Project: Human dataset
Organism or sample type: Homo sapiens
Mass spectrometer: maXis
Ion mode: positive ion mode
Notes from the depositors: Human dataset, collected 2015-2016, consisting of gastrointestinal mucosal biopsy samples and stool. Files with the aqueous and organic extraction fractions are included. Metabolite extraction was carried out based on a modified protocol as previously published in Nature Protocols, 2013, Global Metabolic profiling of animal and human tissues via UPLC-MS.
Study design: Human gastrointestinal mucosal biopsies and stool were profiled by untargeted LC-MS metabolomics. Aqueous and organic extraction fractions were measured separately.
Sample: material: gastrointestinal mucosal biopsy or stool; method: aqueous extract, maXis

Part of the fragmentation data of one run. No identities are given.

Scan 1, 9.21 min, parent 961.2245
LARGE	341.282, 357.277, 359.293, 360.296, 397.239, 399.285, 755.527, 756.526, 773.535, 774.543

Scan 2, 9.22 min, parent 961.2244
LARGE	149.133, 341.281, 357.278, 359.292, 360.295, 399.288, 755.522, 756.529, 773.535, 774.545

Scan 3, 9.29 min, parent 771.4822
LARGE	771.486
SMALL	165.091, 357.276, 359.294, 360.294, 397.271, 398.273, 399.282, 433.259, 755.563

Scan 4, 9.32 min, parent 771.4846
LARGE	397.270, 398.273, 771.485
SMALL	339.266, 357.277, 358.281, 399.280, 413.234, 431.248, 449.254

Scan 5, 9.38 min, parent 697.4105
LARGE	697.413
SMALL	103.058, 247.241, 319.220, 321.236, 341.203, 375.247, 549.292, 639.403, 640.408

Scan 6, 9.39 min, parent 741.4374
LARGE	741.437
SMALL	319.227, 320.231, 341.281, 375.246, 455.307, 683.434, 684.440, 738.501, 739.503

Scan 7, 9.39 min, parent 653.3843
LARGE	653.385
SMALL	319.223, 413.235, 415.252, 431.246, 433.263, 449.264, 595.378, 596.386, 651.446

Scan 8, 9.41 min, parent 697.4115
LARGE	697.411
SMALL	323.254, 341.202, 375.256, 413.236, 433.202, 549.283, 639.411, 640.401, 694.480

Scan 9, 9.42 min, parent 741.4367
LARGE	741.437
SMALL	280.236, 319.221, 351.248, 353.165, 353.203, 683.435, 684.433, 739.406, 739.509

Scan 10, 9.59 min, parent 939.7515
LARGE	339.221, 357.231, 639.487, 640.489
SMALL	340.223, 358.234, 375.241, 641.493

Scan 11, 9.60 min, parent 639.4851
LARGE	321.210, 339.220, 340.222, 357.230, 358.233, 375.240, 639.483
SMALL	322.213, 359.234, 376.244

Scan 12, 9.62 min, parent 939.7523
LARGE	339.221, 357.231, 639.487, 640.489
SMALL	340.223, 358.235, 375.241, 641.492

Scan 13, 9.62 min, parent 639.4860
LARGE	321.208, 339.220, 340.223, 357.230, 358.233, 375.240, 639.485
SMALL	322.211, 323.254, 376.247

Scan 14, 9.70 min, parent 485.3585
LARGE	321.275, 485.358
SMALL	151.113, 187.071, 188.072, 296.203, 322.280, 425.331, 483.306, 483.346

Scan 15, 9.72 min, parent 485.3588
LARGE	321.276, 485.358
SMALL	133.100, 188.070, 189.162, 322.277, 323.283, 335.193, 339.216, 483.340

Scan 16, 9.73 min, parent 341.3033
LARGE	133.099, 135.117, 321.208, 322.211, 337.204, 339.220
SMALL	119.084, 123.116, 149.133, 323.211

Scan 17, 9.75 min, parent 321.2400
LARGE	105.073, 113.060, 121.100, 145.103, 149.131, 161.130, 165.092, 223.102, 245.222, 321.236

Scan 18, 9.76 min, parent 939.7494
LARGE	337.203, 339.219, 355.214, 357.230, 373.225, 637.469, 638.472, 639.484, 640.487, 641.487

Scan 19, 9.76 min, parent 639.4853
LARGE	321.209, 337.205, 339.220, 340.223, 355.214, 357.229, 358.232, 373.223, 375.239, 639.487

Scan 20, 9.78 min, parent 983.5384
LARGE	983.539
SMALL	142.026, 500.260, 639.487, 641.499, 680.514, 681.448, 682.438, 683.457, 684.457

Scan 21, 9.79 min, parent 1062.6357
LARGE	1062.636
SMALL	339.229, 357.230, 500.255, 538.375, 539.804, 540.279, 639.487, 759.286, 1034.651

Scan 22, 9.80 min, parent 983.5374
LARGE	983.536
SMALL	369.343, 375.242, 639.487, 679.518, 680.517, 681.439, 682.436, 683.456, 684.453

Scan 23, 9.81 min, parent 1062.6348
LARGE	1062.635
SMALL	312.208, 357.225, 433.185, 460.216, 551.275, 580.296, 599.384, 639.481, 641.503

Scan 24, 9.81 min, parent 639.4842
LARGE	321.208, 337.202, 339.220, 340.224, 355.214, 357.229, 358.234, 373.223, 375.239, 639.484

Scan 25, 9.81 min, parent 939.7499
LARGE	337.204, 339.221, 355.215, 357.229, 373.226, 375.239, 637.471, 638.470, 639.484, 640.488

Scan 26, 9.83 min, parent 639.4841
LARGE	321.208, 337.204, 338.207, 339.217, 343.220, 355.214, 356.218, 357.227, 373.224, 637.462

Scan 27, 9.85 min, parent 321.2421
LARGE	321.239
SMALL	107.088, 156.089, 163.144, 166.164, 167.037, 169.054, 217.106, 219.124, 235.115

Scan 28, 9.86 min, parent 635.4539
LARGE	337.207, 338.209, 355.215, 356.217, 373.224, 374.228, 633.418, 635.454
SMALL	321.237, 339.211

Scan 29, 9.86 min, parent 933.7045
LARGE	337.205, 355.215, 635.456, 636.458
SMALL	338.207, 356.218, 373.225, 637.462

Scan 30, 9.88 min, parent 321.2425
LARGE	321.238
SMALL	111.120, 113.056, 153.059, 163.149, 165.089, 193.122, 194.157, 217.114, 247.242

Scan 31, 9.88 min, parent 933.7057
LARGE	337.204, 355.215, 635.457, 636.459
SMALL	338.208, 356.219, 373.225, 637.462

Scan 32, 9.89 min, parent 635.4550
LARGE	337.206, 338.210, 355.214, 356.217, 373.226, 633.418, 635.452
SMALL	321.239, 339.209, 374.230

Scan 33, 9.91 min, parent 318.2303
LARGE	95.087, 107.087, 109.100, 123.116, 133.104, 141.127, 165.092, 195.067, 219.126, 245.227

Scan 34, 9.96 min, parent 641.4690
LARGE	321.236, 337.203, 339.217, 343.220, 345.206, 355.214, 356.217, 357.228, 361.234, 621.461

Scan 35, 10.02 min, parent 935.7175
LARGE	337.204, 355.214, 373.225, 635.454, 636.456, 637.467, 638.471
SMALL	343.220, 356.217, 639.477

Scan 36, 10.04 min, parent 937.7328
LARGE	337.205, 343.220, 355.214, 373.227, 635.454, 636.458, 637.468, 638.472, 639.480
SMALL	356.217

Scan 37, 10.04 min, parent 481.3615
LARGE	107.084, 149.133, 165.089, 319.258, 320.265, 321.279, 337.208, 373.228, 479.347, 481.364

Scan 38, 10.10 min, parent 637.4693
LARGE	321.209, 337.205, 338.208, 339.218, 355.213, 356.220, 357.229, 373.225, 375.239, 637.463

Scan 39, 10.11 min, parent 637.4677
LARGE	321.235, 337.204, 338.207, 339.220, 355.214, 356.217, 357.228, 373.225, 375.241, 637.466

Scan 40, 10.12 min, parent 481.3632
LARGE	165.091, 166.093, 319.263, 321.278, 397.307, 479.319, 479.344, 481.361
SMALL	381.279, 434.275

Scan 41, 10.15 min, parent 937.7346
LARGE	337.205, 339.221, 343.222, 355.213, 635.453, 636.456, 637.468, 638.472, 639.482, 640.480

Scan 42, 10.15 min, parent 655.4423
LARGE	271.081, 299.115, 321.237, 337.179, 339.182, 353.173, 355.184, 371.186, 373.185, 653.383

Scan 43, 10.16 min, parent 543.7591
LARGE	130.065, 177.115, 339.227, 373.211, 394.280, 399.714, 473.221, 527.358, 541.350, 543.758

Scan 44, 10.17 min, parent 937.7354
LARGE	337.205, 343.220, 355.214, 357.225, 635.453, 636.456, 637.469, 638.471, 639.483, 640.488

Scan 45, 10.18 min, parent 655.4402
LARGE	215.058, 271.084, 321.239, 337.182, 353.172, 355.180, 371.190, 373.186, 375.181, 653.384

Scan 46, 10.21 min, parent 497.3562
LARGE	98.985, 119.083, 151.075, 155.010, 165.087, 321.205, 335.258, 449.260, 495.345, 497.354

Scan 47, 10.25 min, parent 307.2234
LARGE	95.101, 178.018, 180.103, 267.164, 268.161, 285.173, 286.183, 303.182, 305.296, 307.222

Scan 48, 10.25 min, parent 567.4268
LARGE	321.206, 337.203, 338.208, 339.220, 355.212, 357.230, 373.222, 374.226, 565.273, 565.332

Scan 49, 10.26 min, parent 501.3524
LARGE	498.359, 499.371, 501.353
SMALL	139.114, 175.146, 185.013, 273.187, 357.233, 416.255, 498.330

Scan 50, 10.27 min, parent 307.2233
LARGE	167.035, 227.105, 249.248, 267.160, 283.152, 285.172, 286.177, 303.180, 304.186, 307.224

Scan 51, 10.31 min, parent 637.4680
LARGE	321.207, 337.204, 338.207, 339.218, 355.214, 356.218, 357.228, 373.223, 375.239, 637.469

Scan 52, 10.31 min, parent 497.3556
LARGE	155.013, 285.176, 303.179, 317.248, 335.260, 479.352, 481.317, 495.344, 497.359
SMALL	286.176

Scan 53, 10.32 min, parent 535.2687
LARGE	535.269
SMALL	448.261, 463.284, 464.285, 476.257, 477.261, 506.234, 507.274, 509.286, 520.243

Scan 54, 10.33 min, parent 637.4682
LARGE	321.215, 321.237, 335.148, 337.204, 338.206, 339.218, 341.172, 355.215, 357.228, 373.222

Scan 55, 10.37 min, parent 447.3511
LARGE	151.076, 165.091, 166.093
SMALL	137.093, 149.095, 177.090, 203.106, 205.121, 427.349, 447.357

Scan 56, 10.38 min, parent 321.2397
LARGE	91.052, 105.070, 119.085, 135.121, 235.141, 249.155, 279.178, 292.266, 317.181, 321.238

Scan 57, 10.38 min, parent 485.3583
LARGE	321.274, 485.358
SMALL	149.129, 189.163, 201.164, 337.199, 383.297, 384.313, 482.365, 483.371

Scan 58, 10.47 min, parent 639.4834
LARGE	321.208, 337.203, 339.220, 340.221, 343.225, 355.214, 356.217, 357.229, 373.225, 639.485

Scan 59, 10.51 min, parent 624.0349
LARGE	540.006, 622.029
SMALL	321.238, 322.242, 393.970, 455.985, 475.993, 477.990, 558.016, 624.036

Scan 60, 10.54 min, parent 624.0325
LARGE	540.006, 622.028
SMALL	321.238, 322.241, 393.972, 455.985, 475.990, 477.990, 558.018, 624.031

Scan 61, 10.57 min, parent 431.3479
LARGE	133.088, 151.075, 165.091, 177.087, 191.107, 216.094, 231.136, 339.216, 355.211, 373.247

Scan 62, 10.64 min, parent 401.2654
LARGE	117.959, 149.130, 163.151, 281.177, 293.173, 299.189, 317.200, 337.207, 373.227, 401.263

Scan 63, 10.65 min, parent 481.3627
LARGE	481.363
SMALL	165.094, 166.097, 205.121, 329.243, 355.222, 357.215, 397.304, 451.357, 479.343

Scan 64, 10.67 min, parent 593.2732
LARGE	533.254, 534.254, 593.273
SMALL	447.225, 461.218, 505.225, 506.225, 535.263, 536.286, 565.275

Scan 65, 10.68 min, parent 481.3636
LARGE	479.345, 481.363
SMALL	152.076, 161.141, 165.088, 173.094, 191.107, 231.136, 383.295, 463.352

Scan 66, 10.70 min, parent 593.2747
LARGE	533.252, 534.259, 593.273
SMALL	321.238, 447.217, 461.231, 470.266, 535.266, 591.385, 591.420

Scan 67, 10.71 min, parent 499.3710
LARGE	105.069, 107.090, 195.069, 355.223, 479.338, 480.368, 496.357, 497.269, 497.361, 499.371

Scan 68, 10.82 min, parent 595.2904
LARGE	180.100, 319.191, 337.209, 345.180, 470.266, 533.254, 535.268, 565.278, 593.271, 595.288

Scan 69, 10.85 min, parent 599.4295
LARGE	319.193, 320.196, 337.204, 338.206
SMALL	299.247, 303.216, 321.231, 335.193, 339.204, 355.213

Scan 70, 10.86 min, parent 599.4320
LARGE	319.193, 320.197, 337.204, 338.208
SMALL	321.200, 321.208, 321.226, 339.205, 355.214, 356.218

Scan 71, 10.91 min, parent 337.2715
LARGE	143.001, 153.024, 171.000, 189.006, 197.083, 257.101, 269.144, 319.193, 321.209, 337.273

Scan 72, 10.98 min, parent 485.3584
LARGE	483.377, 485.359
SMALL	83.976, 147.117, 276.968, 319.181, 325.254, 337.210, 353.233, 482.364

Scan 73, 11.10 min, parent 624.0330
LARGE	540.006, 622.029
SMALL	393.971, 413.974, 415.972, 475.992, 477.988, 541.010, 558.017, 624.031

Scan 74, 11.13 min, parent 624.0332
LARGE	540.007, 622.029
SMALL	393.970, 455.985, 475.995, 477.988, 541.005, 558.015, 624.031

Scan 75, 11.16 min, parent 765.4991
LARGE	247.169, 337.272, 355.267, 357.276, 358.271, 358.293, 373.264, 447.301, 763.526, 765.500

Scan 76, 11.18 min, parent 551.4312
LARGE	257.250, 258.253, 295.193, 296.201, 303.239, 313.201, 314.208, 331.211, 486.354, 549.245

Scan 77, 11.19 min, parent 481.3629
LARGE	227.102, 396.283, 463.358, 479.345, 481.365
SMALL	153.097, 158.041, 195.148, 321.268, 449.325

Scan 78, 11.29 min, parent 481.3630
LARGE	91.053, 137.021, 165.088, 184.940, 235.196, 249.002, 319.191, 341.240, 463.350, 481.363

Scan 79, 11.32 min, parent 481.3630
LARGE	341.240, 359.248, 454.186, 479.351, 481.361
SMALL	160.057, 188.036, 335.257, 351.248, 409.183

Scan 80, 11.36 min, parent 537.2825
LARGE	254.922, 435.226, 435.273, 450.228, 509.283, 535.269, 535.394, 537.285
SMALL	337.266, 508.276

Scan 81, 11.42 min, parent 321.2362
LARGE	109.102, 131.075, 167.040, 196.100, 197.119, 212.078, 244.980, 247.245, 273.136, 285.196

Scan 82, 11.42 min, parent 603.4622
LARGE	319.191, 321.208, 322.213, 337.205, 339.219, 340.222, 357.230
SMALL	323.216, 341.223, 358.232

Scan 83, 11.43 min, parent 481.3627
LARGE	125.095, 321.209, 322.206, 335.011, 339.215, 340.228, 357.231, 451.360, 479.339, 481.359

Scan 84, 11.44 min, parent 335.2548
LARGE	137.126, 149.129, 313.196, 335.253
SMALL	187.120, 194.998, 229.011, 269.138, 296.193, 329.134

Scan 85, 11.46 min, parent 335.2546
LARGE	138.990, 140.991, 159.983, 172.039, 206.199, 248.246, 255.132, 295.191, 331.217, 335.256

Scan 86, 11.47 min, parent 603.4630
LARGE	321.208, 322.211, 339.220, 340.224, 357.230
SMALL	165.093, 320.190, 337.205, 341.227, 601.441

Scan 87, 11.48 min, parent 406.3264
LARGE	151.116, 319.189, 321.209, 322.221, 339.220, 340.221, 357.232, 360.321
SMALL	327.223, 337.204

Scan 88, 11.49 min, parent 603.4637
LARGE	319.192, 321.208, 322.212, 337.203, 339.218, 340.220, 357.230
SMALL	291.228, 341.218, 358.237

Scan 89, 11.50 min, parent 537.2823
LARGE	283.187, 311.219, 312.218, 435.256, 437.270, 447.209, 507.267, 509.279, 535.269, 537.281

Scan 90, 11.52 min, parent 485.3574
LARGE	339.219, 483.347, 485.358
SMALL	133.094, 169.104, 197.166, 211.109, 227.103, 321.205, 357.226

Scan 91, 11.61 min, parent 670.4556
LARGE	232.133, 276.151, 280.120, 305.226, 335.254, 337.274, 356.292, 485.289, 622.032, 670.451

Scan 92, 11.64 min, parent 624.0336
LARGE	540.004, 622.029
SMALL	393.970, 413.977, 415.972, 455.986, 475.991, 477.989, 558.017, 624.031

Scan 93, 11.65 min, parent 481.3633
LARGE	166.085, 339.219, 481.363
SMALL	167.081, 223.072, 264.269, 283.143, 319.195, 397.306, 479.349

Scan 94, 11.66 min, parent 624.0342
LARGE	540.005, 622.029
SMALL	393.969, 413.976, 415.969, 455.987, 475.994, 477.989, 558.016, 624.030

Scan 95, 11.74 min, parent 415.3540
LARGE	151.075, 152.080, 191.106, 205.122
SMALL	123.078, 150.064, 166.092, 173.098, 177.091, 413.254

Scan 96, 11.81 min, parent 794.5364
LARGE	103.043, 127.034, 331.043, 337.264, 340.951, 389.225, 484.352, 538.517, 792.521, 794.538

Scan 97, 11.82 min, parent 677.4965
LARGE	326.302, 538.518, 539.518
SMALL	117.091, 294.277, 312.291, 337.274, 520.506, 521.510, 675.387

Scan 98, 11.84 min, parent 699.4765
LARGE	337.268, 699.470
SMALL	108.089, 215.144, 307.300, 338.274, 384.225, 607.331, 658.489, 679.480

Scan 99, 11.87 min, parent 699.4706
LARGE	337.265, 699.473
SMALL	173.129, 174.991, 353.710, 387.207, 388.685, 463.941, 473.199, 589.372

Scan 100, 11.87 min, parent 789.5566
LARGE	415.283, 789.562
SMALL	357.278, 397.269, 399.276, 402.675, 787.014, 787.482, 787.500, 788.013

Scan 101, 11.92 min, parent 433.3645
LARGE	137.059, 151.074, 152.078, 191.105, 205.123, 357.274
SMALL	177.087, 189.167, 203.104, 294.879

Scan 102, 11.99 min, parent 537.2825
LARGE	435.233, 437.276, 519.839, 535.266, 537.282
SMALL	201.928, 293.173, 436.260, 447.214, 507.277

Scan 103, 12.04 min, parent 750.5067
LARGE	357.284, 467.344, 709.432, 748.559, 750.510
SMALL	304.165, 505.319, 644.784, 735.567, 747.810

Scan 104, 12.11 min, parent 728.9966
LARGE	728.997
SMALL	146.087, 173.113, 224.092, 396.223, 401.155, 430.281, 507.776, 707.467, 725.468

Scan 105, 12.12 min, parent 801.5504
LARGE	157.121, 167.037, 175.130, 185.119, 186.119, 449.270, 520.498, 538.518, 539.523, 540.521

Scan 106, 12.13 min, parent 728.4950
LARGE	728.491
SMALL	175.132, 283.136, 330.189, 580.593, 598.705, 687.479, 704.109, 708.927, 725.499

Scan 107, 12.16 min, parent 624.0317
LARGE	540.005, 622.028
SMALL	393.969, 455.986, 475.990, 477.989, 541.003, 558.017, 624.031

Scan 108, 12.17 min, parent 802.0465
LARGE	538.511, 539.518, 802.039
SMALL	108.083, 233.174, 491.295, 506.332, 593.380, 617.511, 800.537

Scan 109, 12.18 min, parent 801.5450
LARGE	117.088, 233.171, 538.508, 539.509, 801.540
SMALL	184.072, 326.304, 540.517, 563.325, 800.025

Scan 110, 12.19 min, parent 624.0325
LARGE	540.007, 622.029
SMALL	393.971, 415.972, 455.987, 475.994, 477.988, 541.004, 558.017

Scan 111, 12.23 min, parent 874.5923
LARGE	182.039, 188.098, 321.242, 464.277, 495.319, 557.300, 651.436, 655.196, 687.620, 874.591

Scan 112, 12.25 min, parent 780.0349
LARGE	175.134, 776.847, 780.034
SMALL	144.073, 273.208, 291.228, 394.324, 467.115, 612.275, 747.818

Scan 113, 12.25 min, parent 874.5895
LARGE	108.083, 131.071, 172.094, 175.136, 232.087, 337.272, 573.741, 579.363, 592.135, 874.590

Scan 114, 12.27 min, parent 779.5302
LARGE	779.527
SMALL	108.084, 157.119, 239.144, 317.192, 337.246, 407.136, 519.349, 677.362, 703.418

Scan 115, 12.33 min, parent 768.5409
LARGE	337.254, 339.268, 357.275, 358.284, 433.273, 448.292, 563.380, 607.395, 766.180, 766.511

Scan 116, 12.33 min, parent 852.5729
LARGE	852.577
SMALL	195.112, 212.993, 225.088, 325.171, 421.329, 505.331, 527.253, 569.778, 608.436

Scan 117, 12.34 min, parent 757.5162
LARGE	175.131, 447.287, 757.515
SMALL	157.121, 184.076, 233.174, 351.128, 397.726, 402.267, 755.536

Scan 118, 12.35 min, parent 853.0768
LARGE	175.133, 853.080
SMALL	108.091, 126.052, 252.166, 442.772, 556.140, 655.639, 699.970, 811.558
